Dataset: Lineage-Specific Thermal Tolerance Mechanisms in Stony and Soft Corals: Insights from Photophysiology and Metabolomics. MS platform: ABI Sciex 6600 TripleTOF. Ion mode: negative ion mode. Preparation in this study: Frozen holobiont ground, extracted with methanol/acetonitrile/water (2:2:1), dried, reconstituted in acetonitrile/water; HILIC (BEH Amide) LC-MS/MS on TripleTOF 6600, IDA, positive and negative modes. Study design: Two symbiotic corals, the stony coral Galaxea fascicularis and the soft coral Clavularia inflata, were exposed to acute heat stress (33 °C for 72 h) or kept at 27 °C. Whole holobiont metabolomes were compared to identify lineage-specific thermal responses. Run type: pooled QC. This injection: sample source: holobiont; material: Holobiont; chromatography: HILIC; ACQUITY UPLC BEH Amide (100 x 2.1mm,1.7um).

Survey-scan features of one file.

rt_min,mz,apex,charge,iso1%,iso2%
1.12,388.152,1.5e6,-,-,-
1.12,145.041,1.4e6,-,-,-
1.12,80.002,1.3e6,-,-,-
1.12,115.051,1.3e6,-,-,-
1.12,145.052,1.1e6,-,-,-
1.13,91.030,1.0e7,-,-,-
1.13,248.080,7.5e6,-,-,-
1.13,227.165,5.4e6,-,-,-
1.13,634.473,3.4e6,-,-,-
1.13,82.041,3.2e6,-,-,-
1.13,165.092,3.1e6,-,-,-
1.13,841.512,2.9e6,-,-,-
1.13,726.553,2.2e6,-,-,-
1.13,100.999,2.1e6,-,-,-
1.13,635.221,1.9e6,-,-,-
1.13,210.001,1.7e6,-,-,-
1.13,119.036,1.6e6,-,-,-
1.13,210.014,1.5e6,-,-,-
1.13,245.013,1.3e6,-,-,-
1.13,892.308,1.0e6,-,-,-
1.14,594.342,1.2e7,1,48,-
1.14,817.513,7.3e6,-,-,-
1.14,87.020,3.8e6,-,-,-
1.14,837.483,3.8e6,1,45,-
1.14,580.326,3.6e6,-,-,-
1.14,781.279,2.7e6,-,-,-
1.14,95.025,2.5e6,-,-,-
1.14,265.047,2.5e6,-,-,-
1.14,552.284,2.3e6,-,-,-
1.14,118.927,1.9e6,-,-,-
1.14,480.103,1.9e6,-,-,-
1.14,196.039,1.6e6,-,-,-
1.14,656.231,1.6e6,-,-,-
1.14,154.051,1.5e6,-,-,-
1.16,550.315,1.1e7,1,33,-
1.16,505.203,9.4e6,1,33,-
1.16,479.106,5.6e6,-,-,-
1.16,135.020,5.3e6,-,-,-
1.16,110.025,5.2e6,-,-,-
1.16,811.563,3.9e6,1,53,-
1.16,633.353,3.9e6,-,-,-
1.16,833.545,3.8e6,1,52,-
1.16,592.328,3.1e6,-,-,-
1.16,92.014,2.9e6,-,-,-
1.16,771.518,2.6e6,1,52,-
1.16,322.105,2.4e6,-,-,-
1.16,980.718,2.4e6,1,72,-
1.16,339.084,2.0e6,-,-,-
1.16,209.064,1.9e6,-,-,-
1.16,554.298,1.8e6,-,-,-
1.16,576.331,1.5e6,-,-,-
1.16,153.020,1.4e6,-,-,-
1.16,453.352,1.2e6,-,-,-
1.17,816.502,6.5e6,-,-,-
1.17,261.062,6.4e6,-,-,-
1.17,269.212,6.1e6,-,-,-
1.17,101.321,3.9e6,-,-,-
1.17,241.072,2.8e6,-,-,-
1.17,805.514,2.5e6,-,-,-
1.17,429.278,1.9e6,-,-,-
1.17,94.030,1.9e6,-,-,-
1.17,453.370,1.8e6,-,-,-
1.17,135.942,1.8e6,-,-,-
1.17,126.020,1.4e6,-,-,-
1.17,84.830,1.4e6,-,-,-
1.18,124.040,8.7e6,-,-,-
1.18,311.223,5.0e6,-,-,-
1.18,435.289,4.8e6,1,27,-
1.18,400.145,2.9e6,-,-,-
1.18,821.536,2.8e6,-,-,-
1.18,425.339,2.3e6,-,-,-
1.18,207.041,2.0e6,-,-,-
1.18,161.995,2.0e6,-,-,-
1.18,751.505,1.9e6,-,-,-
1.18,104.025,1.9e6,-,-,-
1.18,267.099,1.8e6,-,-,-
1.18,310.211,1.8e6,-,-,-
1.18,280.083,1.8e6,-,-,-
1.18,156.030,1.7e6,-,-,-
1.18,101.318,1.6e6,-,-,-
1.18,424.066,1.5e6,-,-,-
1.18,161.036,1.4e6,-,-,-
1.18,278.104,1.0e6,-,-,-
1.18,188.047,1.0e6,-,-,-
1.19,79.030,7.0e6,-,-,-
1.19,307.192,6.5e6,1,24,-
1.19,94.981,6.5e6,-,-,-
1.19,109.004,5.9e6,-,-,-
1.19,89.015,5.5e6,-,-,-
1.19,130.041,4.4e6,-,-,-
1.19,106.005,4.2e6,-,-,-
1.19,251.165,3.8e6,-,-,-
1.19,477.127,2.6e6,-,-,-
1.19,102.010,2.5e6,-,-,-
1.19,511.177,2.2e6,-,-,-
1.19,608.321,2.1e6,-,-,-
1.19,757.503,2.0e6,-,-,-
1.19,797.547,1.7e6,-,-,-
1.19,119.025,1.7e6,-,-,-
1.19,193.062,1.7e6,-,-,-
